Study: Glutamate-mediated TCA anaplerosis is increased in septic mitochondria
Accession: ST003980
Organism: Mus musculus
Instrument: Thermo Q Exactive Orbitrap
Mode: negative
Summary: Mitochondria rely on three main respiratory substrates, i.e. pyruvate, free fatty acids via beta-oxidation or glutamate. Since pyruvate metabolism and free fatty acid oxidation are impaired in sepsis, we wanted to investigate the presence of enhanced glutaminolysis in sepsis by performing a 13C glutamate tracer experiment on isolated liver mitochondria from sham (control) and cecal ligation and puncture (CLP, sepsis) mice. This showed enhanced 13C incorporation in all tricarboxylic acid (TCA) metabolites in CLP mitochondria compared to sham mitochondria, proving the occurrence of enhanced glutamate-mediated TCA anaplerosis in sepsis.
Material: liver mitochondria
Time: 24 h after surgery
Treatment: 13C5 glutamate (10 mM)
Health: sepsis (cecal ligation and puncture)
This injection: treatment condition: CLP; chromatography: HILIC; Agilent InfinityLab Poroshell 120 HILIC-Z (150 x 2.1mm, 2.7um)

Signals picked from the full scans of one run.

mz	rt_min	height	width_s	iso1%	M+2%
231.099	10.24	3.7e6	11	10	-
253.082	10.24	3.6e6	10	9	2
213.089	10.24	1.9e6	10	10	-
306.147	10.24	1.2e6	11	17	-
106.070	10.24	4.7e5	138	-	-
169.099	10.24	2.1e5	9	-	-
173.045	10.28	1.6e6	136	-	-
110.976	10.30	8.9e5	18	-	-
119.035	10.31	6.9e5	4	-	-
662.103	10.31	4.9e5	8	21	-
300.194	10.32	3.8e5	9	16	-
445.158	10.34	4.1e5	91	19	-
300.103	10.36	2.0e5	9	-	-
387.190	10.38	2.1e5	20	-	-
263.072	10.39	3.1e6	14	11	5
115.040	10.40	9.8e5	25	6	-
119.035	10.40	9.3e5	4	-	-
126.031	10.40	3.2e5	268	-	-
119.025	10.40	2.2e5	153	-	-
330.168	10.41	4.0e5	10	16	-
316.152	10.41	3.5e5	11	17	-
375.155	10.42	3.3e5	19	-	-
277.093	10.42	2.3e5	70	-	-
318.132	10.42	2.2e5	12	-	-
293.152	10.43	3.8e6	19	17	-
286.178	10.44	6.7e5	24	-	-
393.156	10.44	6.1e5	9	18	31
417.201	10.45	3.5e5	9	19	-
357.179	10.46	1.1e6	8	15	-
259.023	10.46	3.9e5	20	-	-
442.269	10.47	5.9e5	12	-	-
87.009	10.49	8.3e5	247	-	-
478.246	10.49	2.3e5	12	26	30
119.035	10.50	8.3e5	6	-	-
186.047	10.50	4.4e5	127	-	-
349.050	10.50	3.6e5	106	15	-
201.089	10.51	1.2e6	9	9	-
163.004	10.51	2.9e5	21	-	-
295.095	10.53	2.2e6	14	13	-
277.124	10.53	1.0e6	9	13	4
215.185	10.53	5.7e5	51	-	-
502.290	10.53	2.9e5	12	-	-
313.100	10.53	2.2e5	8	-	-
343.131	10.54	1.1e6	15	18	-
331.142	10.54	6.0e5	13	20	-
296.185	10.54	3.5e5	43	-	-
227.055	10.60	2.3e5	42	-	-
311.108	10.62	7.4e5	15	15	-
290.116	10.63	8.6e5	16	15	-
267.047	10.66	1.0e6	122	-	-
183.028	10.69	4.1e5	149	-	-
358.199	10.69	3.4e5	16	-	-
363.216	10.69	2.1e5	15	-	-
302.137	10.70	2.8e5	14	-	-
119.035	10.71	7.8e5	12	-	-
327.118	10.71	4.8e5	15	15	-
349.100	10.71	2.6e5	13	-	-
334.178	10.71	2.0e5	30	-	-
201.125	10.72	5.7e5	14	-	-
314.210	10.73	7.4e5	11	19	-
230.074	10.73	2.6e5	39	-	-
267.097	10.73	2.3e5	15	-	-
311.074	10.75	2.7e5	43	-	-
229.070	10.76	2.9e6	42	-	-
126.905	10.82	1.6e6	16	-	-
277.087	10.83	3.9e6	15	11	4
282.104	10.83	2.1e6	15	-	-
119.035	10.84	7.4e5	11	-	-
122.061	10.84	2.6e5	234	-	-
143.022	10.84	2.3e5	250	-	-
164.036	10.84	2.1e5	165	-	-
126.905	10.91	1.9e6	5	-	-
223.021	10.92	2.4e6	250	-	-
230.177	10.92	5.4e5	78	-	-
375.155	10.95	7.2e5	14	22	-
563.127	10.95	2.7e5	7	22	-
323.030	10.96	3.1e6	11	9	-
332.147	10.96	2.1e5	7	-	-
344.184	10.98	2.0e5	11	-	-
246.056	11.00	2.4e5	12	-	-
300.194	11.01	3.6e5	19	-	-
330.205	11.01	3.0e5	23	17	-
331.092	11.04	3.0e5	15	20	-
309.110	11.05	3.6e6	14	14	-
314.127	11.05	7.5e5	13	10	-
229.150	11.05	2.0e5	7	-	-
391.114	11.06	3.2e5	13	14	-
229.162	11.10	2.4e5	18	-	-
311.160	11.11	2.4e6	20	-	-
185.166	11.11	7.5e5	20	-	-
229.151	11.11	2.3e5	6	-	-
355.186	11.12	4.4e5	19	16	-
393.163	11.12	4.1e5	20	17	-
201.125	11.14	6.7e5	15	10	-
230.154	11.14	2.5e5	21	-	-
327.118	11.16	6.4e5	14	14	-
263.072	11.17	1.3e6	12	10	-
312.163	11.17	3.4e5	21	-	-
199.059	11.19	4.0e5	53	-	-
231.163	11.19	2.0e5	19	-	-
117.056	11.20	2.0e6	42	-	-
285.054	11.20	8.8e5	12	10	6
267.097	11.20	2.7e5	15	-	-
299.069	11.21	6.0e5	14	-	-
349.100	11.23	2.6e5	15	-	-
105.045	11.23	2.5e5	60	-	-
126.905	11.24	4.4e6	12	-	-
130.088	11.24	5.1e5	18	-	-
215.141	11.26	2.4e5	13	-	-
264.148	11.27	2.9e6	15	-	-
337.045	11.27	5.6e5	7	11	-
341.134	11.28	3.5e5	13	-	-
286.130	11.28	2.3e5	13	-	-
304.131	11.29	4.4e5	15	18	-
281.113	11.30	7.6e5	13	12	-
133.051	11.30	2.2e5	15	-	-
362.052	11.31	4.9e5	8	-	-
261.129	11.34	4.4e6	20	12	-
343.132	11.34	2.9e5	19	-	-
270.168	11.34	2.8e5	13	-	-
360.142	11.35	2.2e5	12	-	-
119.035	11.37	5.2e5	4	-	-
260.072	11.39	4.4e5	10	9	-
260.024	11.39	4.3e5	8	-	-
219.045	11.41	6.0e5	12	8	7
87.045	11.43	3.6e6	4	-	-
87.045	11.46	4.2e6	5	-	-
295.095	11.47	1.6e6	9	13	-
119.035	11.47	5.1e5	8	-	-
317.077	11.47	4.6e5	9	16	-
180.067	11.47	2.5e5	10	-	-
277.084	11.48	5.5e5	9	15	-
309.110	11.49	3.3e6	13	15	-
331.092	11.49	5.5e5	12	15	-
87.045	11.54	4.9e6	6	-	-
126.905	11.57	3.3e6	8	-	-
296.185	11.59	4.1e5	84	-	-
215.185	11.62	8.9e5	90	6	-
234.136	11.62	3.6e5	124	-	-
151.063	11.64	1.4e6	3	-	-
126.905	11.67	3.6e6	6	-	-
317.127	11.67	2.5e5	16	-	-
370.200	11.69	2.3e5	10	25	-
241.120	11.69	2.0e5	13	-	-
341.134	11.70	5.6e5	13	-	-
286.130	11.70	4.6e5	13	-	-
99.009	11.71	1.5e6	14	4	-
281.113	11.71	1.4e6	13	12	-
215.141	11.71	4.2e5	14	14	11
363.116	11.71	3.8e5	13	-	-
131.035	11.72	8.6e5	14	6	-
263.144	11.72	2.0e5	13	-	-
213.039	11.73	9.4e5	13	8	-
261.129	11.75	4.2e6	18	-	-
126.905	11.75	3.7e6	5	-	-
263.125	11.75	2.1e5	15	-	-
73.030	11.76	4.6e5	176	-	-
119.035	11.76	4.7e5	4	-	-
113.025	11.76	2.5e5	291	-	-
273.110	11.81	6.2e5	12	11	-
189.035	11.81	2.6e5	11	-	-
110.976	11.84	1.2e6	141	-	-
151.063	11.84	1.1e6	4	-	-
115.921	11.87	3.4e6	21	-	-
116.929	11.88	3.3e6	23	-	-
117.056	11.88	2.9e6	41	6	-
130.945	11.88	7.6e5	19	-	-
119.035	11.88	5.1e5	5	-	-
199.059	11.91	4.5e5	50	-	-
117.929	11.91	3.5e5	27	-	-
126.905	11.93	2.9e6	7	-	-
119.035	11.93	4.2e5	5	-	-
121.030	11.95	1.6e6	206	-	-
99.045	11.95	4.0e5	22	-	-
200.166	11.97	3.0e5	69	-	-
119.035	12.02	3.6e5	3	-	-
151.063	12.05	9.2e5	6	-	-
119.035	12.06	4.3e5	6	-	-
96.977	12.06	3.9e5	134	-	-
98.972	12.06	3.4e5	99	-	-
137.025	12.06	2.8e5	244	-	-
117.056	12.12	1.8e6	30	-	-
218.104	12.13	1.7e6	10	9	-
115.921	12.16	3.1e6	4	-	-
129.056	12.20	1.3e6	14	5	-
211.060	12.20	2.0e5	14	-	-
119.035	12.21	4.2e5	6	-	-
115.921	12.26	4.0e6	4	-	-
212.076	12.27	4.2e6	22	-	-
352.160	12.29	3.1e5	35	-	-
116.929	12.30	3.5e6	5	-	-
214.182	12.31	3.9e6	19	-	-
346.057	12.32	3.8e6	10	13	-
151.063	12.32	6.7e5	8	-	-
428.061	12.32	4.3e5	11	15	-
117.929	12.33	4.9e5	31	-	-
119.035	12.33	3.8e5	5	-	-
132.924	12.33	2.5e5	29	-	-
300.194	12.33	4.7e5	14	-	-
360.073	12.34	3.9e5	8	12	-
115.921	12.35	4.4e6	8	-	-
116.929	12.35	3.9e6	14	-	-
130.945	12.35	1.0e6	31	-	-
99.926	12.39	9.6e5	33	-	-
100.934	12.39	9.2e5	31	-	-
113.927	12.39	2.1e5	31	-	-
116.921	12.40	5.4e5	34	-	-
286.178	12.42	2.9e5	11	-	-
151.063	12.45	5.8e5	4	-	-
115.921	12.46	4.2e6	18	-	-
99.045	12.46	4.2e5	36	-	-
98.949	12.47	3.9e5	7	-	-
463.185	12.48	3.3e5	11	-	-
212.076	12.50	4.7e6	14	-	-
218.141	12.52	1.3e6	201	-	-
119.035	12.53	3.9e5	24	-	-
101.025	12.60	1.9e6	280	-	-
121.030	12.60	1.8e6	74	9	-
114.093	12.60	6.1e5	67	-	-
280.160	12.60	5.4e5	35	-	-
233.061	12.65	8.0e5	9	-	-
127.015	12.66	1.3e6	74	-	-
158.119	12.66	7.6e5	206	-	-
255.090	12.71	2.7e5	8	16	-
115.004	12.71	2.1e5	26	-	-
130.088	12.72	3.9e5	13	9	-
245.115	12.74	1.3e6	10	12	-
227.105	12.74	5.1e5	10	13	-
259.131	12.75	1.1e6	11	14	-
267.097	12.75	8.1e5	10	11	-
281.113	12.76	2.9e5	11	15	-
415.221	12.78	3.5e5	10	19	-
119.035	12.78	3.0e5	5	-	-
263.013	12.87	2.7e5	199	-	-
119.035	12.89	3.6e5	19	-	-
169.062	12.94	2.6e5	22	-	-
138.056	12.95	1.4e6	9	7	-
203.050	12.95	4.3e5	9	-	-
151.063	12.98	4.1e5	9	-	-
164.047	13.01	7.2e5	12	-	-
316.152	13.01	2.0e5	14	-	-
173.082	13.02	5.4e5	9	8	-
330.205	13.07	4.3e5	19	-	-
330.168	13.07	2.1e5	10	16	-
326.210	13.10	2.1e5	12	23	-
151.063	13.11	3.8e5	2	-	-
227.105	13.14	4.7e6	9	11	1
267.097	13.14	3.6e6	11	11	1
130.088	13.14	1.6e6	11	6	-
183.114	13.14	3.8e5	9	-	-
113.036	13.14	2.9e5	10	-	-
349.100	13.15	6.6e5	11	14	-
388.174	13.15	2.7e5	10	-	-
363.116	13.16	9.5e5	12	16	-
527.236	13.16	2.3e5	6	21	-
541.251	13.16	2.0e5	6	28	-
241.120	13.18	1.0e6	11	14	-
154.088	13.19	6.5e5	67	-	-
119.035	13.19	2.8e5	3	-	-
94.030	13.20	1.3e6	291	-	-
261.125	13.20	5.8e5	47	-	-
134.025	13.22	2.2e5	225	-	-
88.049	13.23	2.0e6	47	2	-
119.035	13.23	3.4e5	9	-	-
94.981	13.23	3.0e5	136	-	-
176.039	13.23	2.6e5	6	-	-
151.063	13.25	4.2e5	5	-	-
246.982	13.33	2.9e5	107	-	-
169.049	13.34	1.9e6	40	7	-
113.022	13.34	7.4e5	107	-	-
181.010	13.34	4.8e5	129	-	-
108.997	13.34	2.1e5	109	-	-
251.052	13.34	2.0e5	40	-	-
99.007	13.36	2.9e5	98	-	-
119.035	13.37	2.9e5	10	-	-
277.087	13.42	4.8e5	9	12	8
273.147	13.43	1.3e6	10	12	-
145.087	13.44	9.4e5	21	-	-
151.063	13.44	4.2e5	17	-	-
117.020	13.46	2.7e6	5	-	-
307.105	13.46	9.8e5	8	-	-
284.120	13.47	3.6e5	10	-	-
120.030	13.48	2.0e5	11	-	-
121.033	13.49	4.8e6	10	-	-
270.104	13.49	5.4e5	9	-	-
445.083	13.49	4.9e5	6	17	-
76.040	13.49	3.8e5	10	-	-
118.023	13.49	3.0e5	13	-	-
687.248	13.50	3.5e5	6	16	-
423.101	13.51	3.5e6	12	15	3
379.123	13.52	1.3e6	5	-	-
825.223	13.53	4.5e5	12	33	-
189.065	13.54	2.3e6	4	-	-
75.009	13.54	1.0e6	4	-	-
110.976	13.55	6.6e5	2	-	-
114.056	13.57	2.5e5	4	-	-
357.128	13.57	2.5e5	16	-	-
117.020	13.58	3.1e6	11	-	-
145.087	13.58	9.8e5	5	-	-
110.976	13.58	7.3e5	12	-	-
403.123	13.58	7.0e5	24	-	-
87.009	13.58	4.4e5	3	-	-
119.035	13.58	2.9e5	5	-	-
127.015	13.59	9.5e5	6	-	-
189.065	13.60	3.0e6	6	-	-
417.093	13.60	7.7e5	24	-	-
401.108	13.61	3.8e5	16	-	-
119.035	13.61	2.9e5	2	-	-
146.046	13.61	2.8e5	10	-	-
401.131	13.61	2.1e5	37	-	-
141.017	13.62	4.4e6	7	-	-
96.960	13.62	1.3e6	50	-	-
89.025	13.62	1.0e6	5	4	-
151.063	13.62	2.2e5	3	-	-
112.986	13.63	1.3e6	12	-	-
145.087	13.63	1.2e6	3	10	-
159.103	13.63	1.2e6	2	-	-
122.025	13.63	1.1e6	2	-	-
114.056	13.63	3.2e5	3	-	-
261.074	13.64	3.3e6	14	10	-
804.244	13.64	4.0e5	22	33	-
243.063	13.64	3.6e5	2	-	-
307.131	13.67	3.5e5	16	26	-
379.124	13.67	3.5e6	6	-	-
189.566	13.67	4.7e5	11	-	-
159.103	13.68	1.3e6	7	-	-
379.112	13.68	5.2e5	6	18	-
114.056	13.68	2.7e5	4	-	-
119.035	13.68	2.6e5	6	-	-
202.072	13.68	2.0e5	8	-	-
275.126	13.69	1.2e6	13	14	-
89.025	13.69	1.1e6	6	-	-
127.015	13.69	1.0e6	7	-	-
245.151	13.69	4.8e5	11	-	-
781.260	13.70	2.1e6	16	32	8
759.278	13.70	1.3e6	7	33	7
231.136	13.70	8.4e5	13	13	-
289.141	13.70	5.6e5	10	14	-
167.070	13.70	5.3e5	3	-	-
380.126	13.70	4.6e5	4	-	-
229.047	13.70	3.3e5	14	-	-
335.147	13.71	2.5e6	12	15	-
94.786	13.71	1.0e6	11	-	-
291.157	13.71	9.2e5	10	-	-
361.126	13.71	8.0e5	11	15	-
477.105	13.71	7.0e5	11	16	-
189.566	13.71	6.6e5	7	15	-
247.058	13.71	4.7e5	15	-	-
202.109	13.71	2.7e5	10	-	-
321.131	13.72	1.2e6	20	14	-
94.030	13.72	8.7e5	4	-	-
101.025	13.72	8.5e5	3	-	-
491.120	13.72	2.1e5	5	-	-
246.099	13.73	3.0e5	13	-	-
189.065	13.74	4.2e6	8	2	-
88.049	13.74	1.0e6	2	-	-
380.150	13.74	3.6e5	11	-	-
379.333	13.74	2.8e5	12	-	-
145.075	13.74	2.4e5	6	-	-
313.139	13.75	3.5e5	22	-	-
275.089	13.76	3.3e6	13	13	2
88.049	13.76	1.1e6	2	-	-
94.030	13.76	9.9e5	2	-	-
122.025	13.77	1.2e6	9	-	-
121.030	13.77	9.4e5	17	-	-
379.110	13.77	2.2e5	5	-	-
243.063	13.78	1.4e6	6	-	-
280.106	13.78	3.4e5	14	-	-
266.091	13.78	2.2e5	9	-	-
103.040	13.79	4.7e6	2	-	-
803.241	13.79	1.1e6	23	-	-
113.036	13.79	2.7e5	13	-	-
402.116	13.79	2.5e5	24	-	-
151.063	13.79	2.2e5	3	-	-
141.017	13.80	3.7e6	2	-	-
401.108	13.82	3.7e5	5	-	-
110.976	13.83	7.5e5	5	-	-
297.071	13.83	2.0e5	9	-	-
112.986	13.85	1.5e6	19	-	-
75.009	13.85	1.1e6	227	-	-
499.087	13.85	4.0e5	23	19	-
119.035	13.85	3.0e5	3	-	-
283.056	13.85	2.9e5	9	-	-
825.223	13.86	3.9e5	10	-	-
423.101	13.87	4.0e6	19	14	2
400.222	13.88	2.0e5	8	21	-
151.063	13.90	3.0e5	5	-	-
135.013	13.91	6.0e5	9	-	-
190.055	13.92	2.1e6	4	-	-
445.083	13.92	5.5e5	18	17	-
423.164	13.95	3.6e5	9	16	-
114.056	13.95	2.6e5	261	-	-
190.055	13.96	3.3e6	4	8	-
96.960	13.96	3.2e6	16	-	-
214.182	13.96	2.9e6	27	-	-
145.087	13.96	1.7e6	11	-	-
122.025	13.96	1.3e6	249	-	-
228.198	13.96	1.3e6	43	-	-
127.015	13.96	1.3e6	96	-	-
94.030	13.96	1.2e6	473	-	-
